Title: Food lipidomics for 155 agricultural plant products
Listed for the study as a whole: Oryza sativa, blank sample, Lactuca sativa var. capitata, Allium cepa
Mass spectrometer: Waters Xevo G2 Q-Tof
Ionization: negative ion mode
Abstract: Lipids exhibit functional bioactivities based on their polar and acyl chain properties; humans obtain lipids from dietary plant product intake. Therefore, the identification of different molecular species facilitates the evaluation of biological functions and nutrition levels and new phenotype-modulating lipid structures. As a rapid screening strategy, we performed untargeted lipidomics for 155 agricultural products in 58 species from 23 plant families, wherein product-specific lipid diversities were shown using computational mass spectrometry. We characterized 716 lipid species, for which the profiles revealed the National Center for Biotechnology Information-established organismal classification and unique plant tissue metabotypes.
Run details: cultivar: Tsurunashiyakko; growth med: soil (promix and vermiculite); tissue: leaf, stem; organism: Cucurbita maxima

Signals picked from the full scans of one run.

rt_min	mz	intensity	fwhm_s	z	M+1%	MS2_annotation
0.12	178.840	1.2e3	4	-	-
0.16	180.842	9.0e2	7	-	-
0.22	176.843	1.2e3	2	-	-
0.23	180.922	9.4e2	1	-	-
0.23	341.110	1.8e3	6	-	-
0.24	723.253	1.4e3	4	-	-
0.25	623.163	8.0e3	6	1	30	C28H31O16-
0.25	447.153	6.7e3	6	-	-
0.25	709.239	4.1e3	4	1	36
0.25	593.154	3.2e3	7	1	39
0.25	461.170	2.5e3	5	-	-
0.25	179.058	2.0e3	6	-	-
0.25	325.094	2.0e3	4	-	-
0.25	547.186	1.6e3	6	-	-
0.25	113.025	1.3e3	5	-	-
0.25	101.025	9.4e2	6	-	-
0.27	112.987	5.0e3	6	-	-
0.30	173.010	2.2e4	5	1	11
0.30	142.999	1.1e4	6	-	-
0.30	129.019	3.0e3	6	-	-
0.30	175.024	1.8e3	5	-	-
0.30	219.053	1.7e3	6	-	-
0.30	147.066	1.4e3	6	-	-
0.30	145.014	9.5e2	6	-	-
0.30	610.156	8.6e2	6	-	-
0.31	447.095	3.5e3	6	-	-
0.31	133.051	3.3e3	6	-	-
0.31	347.031	2.2e3	6	-	-
0.33	463.088	1.3e3	6	1	36
0.34	609.148	3.9e3	9	1	38
0.34	176.844	1.7e3	4	-	-
0.35	180.839	9.9e2	5	-	-
0.40	132.868	1.3e3	4	-	-
0.40	146.939	1.7e3	1	-	-
0.40	134.866	1.1e3	4	-	-
0.41	190.928	1.3e3	3	-	-
0.41	206.972	1.2e3	3	-	-
0.41	180.923	1.5e3	4	-	-
0.41	182.922	1.4e3	2	-	-
0.64	180.925	9.2e2	2	-	-
0.66	210.952	8.1e2	4	-	-
0.68	219.845	9.9e2	10	-	-
0.73	180.840	9.1e2	12	-	-
0.83	219.848	9.3e2	2	-	-
0.86	160.843	8.2e2	2	-	-
1.01	252.999	1.2e3	3	-	-
1.03	219.847	9.5e2	10	-	-
1.05	176.846	8.6e2	3	-	-
1.08	180.839	1.3e3	4	-	-
1.20	180.843	1.1e3	2	-	-
1.20	109.040	8.9e2	9	-	-
1.25	180.843	8.7e2	1	-	-
1.29	219.846	1.1e3	13	-	-
1.30	562.305	1.0e3	1	-	-
1.33	474.263	1.1e3	8	-	-
1.33	562.313	8.7e2	7	-	-
1.35	180.840	1.1e3	10	-	-
1.39	109.041	8.3e2	8	-	-
1.45	221.839	9.4e2	2	-	-
1.46	178.842	2.3e3	86	-	-
1.48	549.286	1.1e3	5	-	-
1.50	513.309	1.3e3	4	-	-
1.51	559.314	4.7e3	6	1	34
1.52	513.313	1.0e3	2	-	-
1.55	219.846	1.1e3	6	-	-
1.57	180.840	1.1e3	16	-	-
1.67	176.844	1.4e3	28	-	-
1.79	485.284	4.9e4	4	1	33
1.81	199.170	5.9e3	4	1	13
1.85	219.846	1.4e3	11	-	-
1.88	180.840	1.1e3	22	-	-
1.90	540.332	8.7e2	5	1	47
1.90	197.809	8.4e2	4	-	-
1.91	452.280	3.7e3	4	-	-
1.93	453.279	1.2e3	3	-	-
1.95	219.848	8.1e2	4	-	-
1.97	476.119	1.0e3	6	-	-
2.06	219.847	1.2e3	5	-	-
2.07	396.294	8.3e2	1	-	-
2.15	493.296	2.2e3	4	1	34
2.15	550.358	1.4e3	3	-	-
2.16	610.375	1.2e4	5	1	37
2.27	197.807	9.1e2	3	-	-
2.30	221.843	9.4e2	8	-	-
2.31	398.304	9.8e2	1	-	-
2.34	398.309	1.3e3	2	-	-
2.36	176.844	1.8e3	5	-	-
2.36	227.201	1.3e3	4	-	-
2.37	277.218	3.6e4	4	1	18
2.37	278.220	7.6e3	4	1	12
2.37	178.842	2.8e3	16	-	-
2.37	438.064	1.6e3	3	-	-
2.37	180.840	1.4e3	5	-	-
2.37	219.846	1.4e3	13	-	-
2.38	440.052	1.1e3	3	-	-
2.39	221.842	9.1e2	4	-	-
2.41	646.422	1.6e3	3	-	-
2.42	645.415	3.2e3	3	-	-
2.46	636.422	1.4e3	3	-	-
2.46	669.452	8.9e2	4	-	-
2.48	109.040	8.7e2	3	-	-
2.49	219.843	1.0e3	3	-	-
2.49	746.462	1.1e3	4	-	-
2.50	416.318	8.9e2	3	-	-
2.51	652.423	1.1e3	3	-	-
2.55	645.424	1.2e3	3	-	-
2.56	635.393	1.1e3	6	-	-
2.56	669.446	8.2e2	7	-	-
2.57	634.410	1.2e3	5	-	-
2.59	634.416	1.1e3	3	-	-
2.60	197.808	9.2e2	11	-	-
2.62	401.322	9.3e2	3	-	-
2.62	400.322	4.0e3	3	1	24
2.65	221.843	8.3e2	10	-	-
2.66	279.232	9.4e3	3	1	22
2.66	669.457	8.9e2	6	-	-
2.69	645.425	8.3e2	4	-	-
2.70	1013.570	1.3e3	3	1	66
2.70	1003.541	1.2e3	4	1	41
2.71	967.566	2.2e3	4	1	58
2.71	997.584	1.1e3	2	1	69
2.74	219.845	1.7e3	11	-	-
2.78	760.478	2.7e3	3	1	32
2.81	669.444	9.0e2	3	-	-
2.86	944.585	1.5e3	4	1	57
2.87	221.844	9.0e2	5	-	-
2.87	255.233	6.8e3	3	-	-
2.87	219.846	1.4e3	6	-	-
2.87	840.544	1.2e3	3	-	-
2.88	180.839	1.1e3	6	-	-
2.90	856.534	7.5e3	4	1	44
2.93	868.515	1.4e3	3	-	-
2.93	195.809	1.0e3	4	-	-
2.93	903.476	8.2e2	3	-	-
2.94	195.812	1.2e3	8	-	-
2.94	841.490	2.5e3	3	1	72
2.94	868.503	1.8e3	3	1	35
2.94	851.519	4.3e3	4	1	75
2.94	805.514	3.2e3	3	1	56
2.95	835.521	3.3e3	6	1	68
2.95	825.497	1.5e3	2	1	62
2.95	774.491	1.1e3	4	-	-
2.95	199.803	8.9e2	3	-	-
2.96	789.512	1.1e3	5	-	-
2.96	787.501	9.9e2	5	-	-
2.96	853.534	9.0e2	3	-	-
2.98	281.248	8.2e3	3	1	25
2.99	617.408	1.4e3	4	-	-
3.03	669.449	9.1e2	9	-	-
3.05	197.808	1.4e3	7	-	-
3.05	870.551	1.4e3	4	1	80
3.06	109.039	1.1e3	6	-	-
3.06	823.469	1.3e3	2	1	52
3.08	858.555	3.5e3	3	1	43
3.08	859.549	1.9e3	3	1	32
3.10	839.484	1.0e3	2	-	-
3.10	109.041	8.2e2	3	-	-
3.11	838.529	1.0e3	4	-	-
3.12	619.425	1.8e4	4	1	48
3.13	734.480	5.3e3	4	1	55
3.13	609.396	4.3e3	4	1	44
3.17	822.538	1.0e3	3	-	-
3.17	195.813	9.7e2	5	-	-
3.18	922.601	1.1e3	5	1	62
3.19	837.487	1.2e5	4	1	48
3.19	935.456	2.3e3	2	1	52
3.22	834.553	1.3e4	5	1	42
3.22	853.491	7.3e3	4	1	51
3.22	607.422	2.9e3	4	1	43
3.22	787.471	2.2e3	5	-	-
3.24	803.479	1.3e3	6	-	-
3.25	763.460	2.3e3	4	-	-
3.25	953.552	2.3e3	4	1	96
3.25	818.563	1.5e3	7	1	52
3.26	619.424	1.7e4	5	1	40
3.26	609.395	3.6e3	7	1	47
3.29	813.489	5.2e3	4	1	51
3.30	665.415	1.2e3	4	-	-
3.30	195.811	8.3e2	4	-	-
3.31	736.496	5.3e3	4	1	54
3.31	765.475	6.5e3	3	1	36	PG 36:6, C42H71O10P [M-H]-
3.31	633.439	1.4e3	3	1	37
3.34	283.263	3.2e3	4	-	-
3.35	621.439	3.5e4	5	1	38
3.35	611.412	6.9e3	4	1	34
3.36	1143.629	2.5e3	5	1	45
3.36	801.488	2.1e3	4	1	41
3.36	1097.633	8.4e2	4	-	-
3.38	839.502	3.1e4	4	1	52
3.38	967.567	3.5e3	5	1	77
3.38	848.567	3.3e3	4	1	28
3.39	817.495	2.5e3	3	-	-
3.39	176.844	1.3e3	14	-	-
3.41	855.507	5.3e3	4	1	59
3.42	956.570	1.3e3	3	-	-
3.43	813.487	2.6e3	3	-	-
3.44	195.811	1.1e3	4	-	-
3.44	805.490	1.7e3	4	1	51
3.45	816.538	3.5e3	3	-	-
3.45	955.566	2.3e3	5	-	-
